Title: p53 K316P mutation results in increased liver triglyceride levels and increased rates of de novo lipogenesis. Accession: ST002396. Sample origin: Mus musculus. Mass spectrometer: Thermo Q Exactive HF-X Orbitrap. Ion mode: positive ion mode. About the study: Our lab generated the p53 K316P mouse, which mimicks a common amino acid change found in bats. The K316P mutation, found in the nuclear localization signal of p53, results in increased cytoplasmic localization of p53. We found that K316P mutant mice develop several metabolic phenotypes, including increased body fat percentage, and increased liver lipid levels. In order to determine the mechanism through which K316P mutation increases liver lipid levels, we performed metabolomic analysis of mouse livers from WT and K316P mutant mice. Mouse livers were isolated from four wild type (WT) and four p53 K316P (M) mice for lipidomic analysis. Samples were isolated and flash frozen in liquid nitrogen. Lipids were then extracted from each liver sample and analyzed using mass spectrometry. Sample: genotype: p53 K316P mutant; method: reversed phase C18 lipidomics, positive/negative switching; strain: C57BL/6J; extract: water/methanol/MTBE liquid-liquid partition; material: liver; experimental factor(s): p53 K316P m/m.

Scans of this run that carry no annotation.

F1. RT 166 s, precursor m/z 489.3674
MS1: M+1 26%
              M/Z RelativeIntensity
         210.1104               100
         489.3672                22

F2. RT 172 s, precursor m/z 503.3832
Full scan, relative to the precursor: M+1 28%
              M/Z RelativeIntensity
         224.1260               100
         503.3884                17

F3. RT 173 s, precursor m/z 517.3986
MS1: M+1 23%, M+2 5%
              M/Z RelativeIntensity
         210.1118                 5
         215.1806                16
         222.7683                 2
         238.1417               100
         266.1731                 4
         302.2437                 4
         517.4039                25

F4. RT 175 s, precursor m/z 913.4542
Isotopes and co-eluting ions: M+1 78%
              M/Z RelativeIntensity
         127.0945                 1
         133.8316                 1
         438.7846                 1
         717.4955                 2
         773.6962                 2
         913.4521               100

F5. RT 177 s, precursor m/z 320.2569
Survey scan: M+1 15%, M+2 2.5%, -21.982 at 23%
              M/Z RelativeIntensity
          75.9688                 1
          85.9014                 1
         216.9253                 4
         302.1630                 1
         320.2567               100

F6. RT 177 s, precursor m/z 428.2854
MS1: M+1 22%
              M/Z RelativeIntensity
          60.9791                 1
         300.7873                 1
         302.2103                 1
         372.2239                 2
         428.2850               100

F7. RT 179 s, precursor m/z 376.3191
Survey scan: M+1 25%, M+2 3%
              M/Z RelativeIntensity
          95.8566                 2
          96.0862                 2
         187.9615                 2
         212.8962                 2
         216.2200                 4
         216.2443                 5
         225.0014                 2
         304.2263                 2
         376.3180               100

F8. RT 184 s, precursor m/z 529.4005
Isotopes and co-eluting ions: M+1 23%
              M/Z RelativeIntensity
          86.0969                 5
         104.1073                 3
         184.0734               100
         529.4008                 3

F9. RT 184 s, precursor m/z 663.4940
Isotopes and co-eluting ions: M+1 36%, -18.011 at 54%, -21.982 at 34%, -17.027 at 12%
              M/Z RelativeIntensity
          60.9718                 6
          60.9748                 9
         184.0739                11
         194.1166                 8
         210.1096                19
         320.2564                20
         366.2251                40
         495.2653                24
         551.3273                11
         663.4859               100

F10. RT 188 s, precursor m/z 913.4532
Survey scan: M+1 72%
              M/Z RelativeIntensity
         216.3685                 2
         913.4526               100

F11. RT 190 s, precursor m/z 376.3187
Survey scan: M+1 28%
              M/Z RelativeIntensity
          60.9754                 1
          60.9784                 1
         376.3179               100

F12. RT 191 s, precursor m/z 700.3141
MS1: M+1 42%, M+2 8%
              M/Z RelativeIntensity
          60.9734                 2
         659.2885               100
